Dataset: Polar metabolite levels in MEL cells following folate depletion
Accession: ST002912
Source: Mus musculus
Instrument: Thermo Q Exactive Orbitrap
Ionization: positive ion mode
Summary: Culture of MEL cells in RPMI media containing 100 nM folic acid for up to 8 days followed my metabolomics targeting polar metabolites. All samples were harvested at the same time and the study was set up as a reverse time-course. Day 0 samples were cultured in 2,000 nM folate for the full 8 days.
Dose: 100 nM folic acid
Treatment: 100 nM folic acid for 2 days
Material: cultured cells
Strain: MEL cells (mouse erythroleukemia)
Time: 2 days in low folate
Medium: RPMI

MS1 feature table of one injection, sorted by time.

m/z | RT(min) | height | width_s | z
308.133 | 2.79 | 2.3e5 | 16 | 1
70.065 | 2.79 | 2.0e5 | 28 | -
186.196 | 2.79 | 1.0e5 | 10 | -
184.133 | 2.79 | 8.7e4 | 17 | -
150.112 | 2.79 | 8.3e4 | 9 | -
228.048 | 2.82 | 4.0e5 | 23 | -
336.165 | 2.82 | 1.5e5 | 15 | -
286.310 | 2.82 | 1.4e5 | 46 | -
139.050 | 2.82 | 9.2e4 | 10 | -
273.097 | 2.82 | 8.6e4 | 16 | -
790.620 | 2.84 | 1.2e5 | 20 | -
176.139 | 2.84 | 1.1e5 | 9 | -
157.097 | 2.84 | 1.1e5 | 25 | -
245.222 | 2.84 | 1.1e5 | 16 | -
212.164 | 2.84 | 1.1e5 | 17 | -
116.126 | 2.84 | 9.8e4 | 19 | -
257.099 | 2.84 | 8.3e4 | 17 | -
305.243 | 2.84 | 8.3e4 | 7 | -
689.558 | 2.84 | 7.1e4 | 7 | -
355.097 | 2.87 | 1.2e5 | 14 | -
217.107 | 2.89 | 5.5e5 | 41 | -
235.117 | 2.89 | 4.1e5 | 42 | -
244.263 | 2.89 | 2.5e5 | 39 | -
142.123 | 2.89 | 1.0e5 | 70 | -
818.604 | 2.89 | 8.4e4 | 6 | -
141.102 | 2.89 | 8.4e4 | 9 | -
187.108 | 2.89 | 8.2e4 | 16 | -
252.144 | 2.92 | 2.9e5 | 43 | -
281.179 | 2.92 | 1.7e5 | 40 | -
313.089 | 2.92 | 7.1e4 | 15 | -
203.183 | 2.94 | 3.4e5 | 23 | -
123.049 | 2.94 | 1.3e5 | 15 | -
348.326 | 2.94 | 1.3e5 | 23 | -
173.081 | 2.94 | 8.8e4 | 13 | -
198.112 | 2.94 | 8.3e4 | 23 | -
163.133 | 2.94 | 7.3e4 | 10 | -
295.165 | 2.94 | 7.1e4 | 9 | -
314.180 | 2.96 | 1.3e5 | 12 | -
787.665 | 2.96 | 9.2e4 | 9 | -
217.154 | 2.96 | 8.3e4 | 12 | -
254.175 | 2.96 | 7.1e4 | 16 | -
123.050 | 2.99 | 2.8e5 | 6 | -
90.091 | 2.99 | 1.0e5 | 17 | -
152.071 | 2.99 | 9.3e4 | 13 | -
728.557 | 2.99 | 7.8e4 | 10 | -
191.061 | 3.01 | 2.7e5 | 20 | -
576.410 | 3.01 | 1.5e5 | 76 | -
776.642 | 3.01 | 9.5e4 | 6 | -
320.163 | 3.01 | 8.1e4 | 13 | -
204.087 | 3.01 | 7.5e4 | 10 | -
176.037 | 3.04 | 5.8e5 | 41 | -
124.052 | 3.04 | 4.7e5 | 10 | -
129.075 | 3.04 | 4.6e5 | 10 | -
112.087 | 3.04 | 2.7e5 | 7 | -
83.060 | 3.04 | 2.5e5 | 19 | -
140.082 | 3.04 | 2.3e5 | 19 | -
137.082 | 3.04 | 2.2e5 | 6 | -
189.049 | 3.04 | 2.1e5 | 16 | -
174.055 | 3.04 | 2.1e5 | 19 | -
154.097 | 3.04 | 1.5e5 | 15 | -
79.042 | 3.04 | 1.2e5 | 6 | -
112.095 | 3.04 | 8.9e4 | 47 | -
126.102 | 3.04 | 8.5e4 | 23 | -
247.166 | 3.04 | 8.1e4 | 12 | -
125.107 | 3.04 | 7.2e4 | 13 | -
192.069 | 3.06 | 1.2e5 | 16 | -
91.743 | 3.06 | 9.9e4 | 10 | -
794.566 | 3.06 | 6.9e4 | 6 | -
275.106 | 3.09 | 2.8e5 | 28 | 1
252.109 | 3.09 | 1.3e5 | 10 | -
123.018 | 3.09 | 1.2e5 | 10 | -
82.955 | 3.09 | 8.3e4 | 9 | -
156.138 | 3.09 | 8.1e4 | 12 | -
400.243 | 3.09 | 7.1e4 | 42 | -
167.093 | 3.11 | 5.3e5 | 13 | -
752.555 | 3.11 | 1.0e5 | 20 | -
752.517 | 3.11 | 7.4e4 | 16 | -
143.040 | 3.11 | 7.3e4 | 19 | -
269.179 | 3.11 | 6.9e4 | 12 | -
246.170 | 3.13 | 1.9e5 | 28 | -
245.099 | 3.13 | 1.6e5 | 13 | -
690.541 | 3.13 | 1.2e5 | 4 | -
90.091 | 3.13 | 1.1e5 | 108 | -
90.055 | 3.13 | 1.1e5 | 13 | -
357.069 | 3.13 | 1.1e5 | 13 | -
227.175 | 3.13 | 1.0e5 | 122 | -
733.591 | 3.13 | 1.0e5 | 16 | -
815.691 | 3.13 | 8.5e4 | 12 | -
120.065 | 3.13 | 7.9e4 | 16 | -
648.628 | 3.13 | 7.5e4 | 20 | -
790.535 | 3.13 | 7.4e4 | 19 | -
268.175 | 3.16 | 6.8e5 | 16 | -
223.117 | 3.16 | 1.8e5 | 16 | -
171.185 | 3.16 | 1.8e5 | 58 | -
110.071 | 3.16 | 1.4e5 | 16 | -
450.226 | 3.16 | 1.2e5 | 15 | -
270.154 | 3.16 | 1.1e5 | 27 | -
145.097 | 3.16 | 8.9e4 | 10 | -
425.931 | 3.16 | 7.0e4 | 3 | -
148.097 | 3.18 | 4.6e5 | 16 | -
178.122 | 3.18 | 3.7e5 | 106 | -
127.086 | 3.18 | 2.0e5 | 17 | -
188.128 | 3.18 | 1.9e5 | 23 | -
399.027 | 3.18 | 9.8e4 | 13 | 1
211.200 | 3.18 | 8.4e4 | 16 | -
161.092 | 3.21 | 6.5e5 | 19 | -
319.128 | 3.21 | 3.1e5 | 16 | -
233.185 | 3.21 | 2.9e5 | 22 | -
170.117 | 3.21 | 2.8e5 | 28 | -
136.021 | 3.21 | 7.4e4 | 13 | -
227.081 | 3.21 | 7.3e4 | 15 | -
97.076 | 3.23 | 3.5e5 | 15 | -
203.139 | 3.23 | 1.5e5 | 32 | -
263.139 | 3.23 | 1.3e5 | 33 | -
158.117 | 3.23 | 7.9e4 | 42 | -
148.043 | 3.26 | 4.2e5 | 22 | -
144.065 | 3.26 | 3.1e5 | 22 | -
239.175 | 3.26 | 1.7e5 | 20 | -
137.082 | 3.26 | 1.2e5 | 6 | -
245.222 | 3.26 | 1.1e5 | 98 | -
250.093 | 3.26 | 1.0e5 | 10 | -
193.108 | 3.26 | 8.5e4 | 9 | -
139.018 | 3.28 | 2.3e5 | 22 | -
311.148 | 3.28 | 9.9e4 | 127 | -
161.050 | 3.30 | 1.0e5 | 18 | -
179.061 | 3.33 | 1.4e5 | 10 | -
182.077 | 3.33 | 9.7e4 | 13 | -
157.028 | 3.35 | 2.3e5 | 15 | -
198.055 | 3.35 | 1.6e5 | 12 | -
206.048 | 3.35 | 1.6e5 | 39 | -
119.081 | 3.35 | 1.2e5 | 7 | -
284.233 | 3.35 | 1.2e5 | 29 | -
229.235 | 3.35 | 9.3e4 | 19 | -
389.239 | 3.35 | 8.5e4 | 45 | -
163.098 | 3.35 | 7.3e4 | 12 | -
187.108 | 3.35 | 6.8e4 | 15 | -
147.076 | 3.43 | 9.0e5 | 22 | 1
228.232 | 3.43 | 4.6e5 | 42 | -
180.044 | 3.43 | 1.9e5 | 22 | -
281.295 | 3.43 | 1.1e5 | 54 | -
397.378 | 3.43 | 7.5e4 | 98 | -
186.095 | 3.43 | 6.8e4 | 10 | -
169.058 | 3.45 | 8.7e4 | 13 | -
166.107 | 3.45 | 6.9e4 | 20 | -
800.615 | 3.45 | 6.8e4 | 9 | -
233.914 | 3.48 | 1.7e5 | 18 | -
151.012 | 3.48 | 1.4e5 | 61 | -
394.134 | 3.48 | 1.0e5 | 36 | -
185.092 | 3.50 | 6.1e5 | 20 | -
144.927 | 3.50 | 2.2e5 | 151 | -
235.913 | 3.50 | 1.6e5 | 20 | -
126.102 | 3.50 | 7.6e4 | 9 | -
145.985 | 3.50 | 7.2e4 | 19 | -
100.112 | 3.50 | 7.0e4 | 28 | -
708.543 | 3.50 | 6.9e4 | 10 | -
255.137 | 3.52 | 8.6e4 | 15 | -
125.107 | 3.52 | 8.2e4 | 58 | -
300.091 | 3.52 | 7.3e4 | 10 | -
167.081 | 3.55 | 1.3e5 | 41 | -
230.158 | 3.55 | 8.6e4 | 34 | -
212.149 | 3.55 | 8.5e4 | 28 | -
724.527 | 3.55 | 7.6e4 | 13 | -
143.039 | 3.55 | 7.0e4 | 9 | -
85.076 | 3.57 | 4.1e5 | 6 | -
100.039 | 3.57 | 3.7e5 | 15 | -
210.079 | 3.57 | 1.2e5 | 23 | -
156.138 | 3.57 | 7.4e4 | 15 | -
283.103 | 3.60 | 4.3e5 | 19 | 1
169.061 | 3.60 | 7.8e4 | 12 | -
302.305 | 3.60 | 7.3e4 | 20 | -
137.046 | 3.62 | 7.6e5 | 19 | -
229.154 | 3.62 | 6.9e5 | 34 | -
146.027 | 3.62 | 2.6e5 | 25 | -
399.127 | 3.62 | 1.2e5 | 15 | -
172.088 | 3.62 | 8.4e4 | 10 | -
168.123 | 3.62 | 8.0e4 | 23 | -
377.145 | 3.65 | 8.9e5 | 22 | 1
113.071 | 3.65 | 8.1e5 | 13 | -
139.050 | 3.65 | 5.4e5 | 20 | -
112.087 | 3.65 | 4.7e5 | 6 | -
121.040 | 3.65 | 3.4e5 | 20 | -
125.082 | 3.65 | 3.4e5 | 6 | -
140.082 | 3.65 | 3.2e5 | 6 | -
170.073 | 3.65 | 3.1e5 | 9 | -
122.071 | 3.65 | 2.8e5 | 6 | -
273.045 | 3.65 | 2.5e5 | 12 | -
230.139 | 3.65 | 2.3e5 | 216 | -
136.087 | 3.65 | 2.1e5 | 6 | -
113.034 | 3.65 | 1.8e5 | 17 | -
207.124 | 3.65 | 1.7e5 | 23 | -
145.097 | 3.65 | 1.6e5 | 17 | -
183.149 | 3.65 | 1.5e5 | 149 | -
664.460 | 3.65 | 1.5e5 | 265 | -
134.060 | 3.65 | 1.5e5 | 13 | -
317.113 | 3.65 | 1.4e5 | 22 | -
142.620 | 3.65 | 1.4e5 | 35 | -
196.077 | 3.65 | 1.4e5 | 15 | -
328.161 | 3.65 | 1.3e5 | 13 | -
126.066 | 3.65 | 1.2e5 | 4 | -
336.326 | 3.65 | 1.1e5 | 213 | -
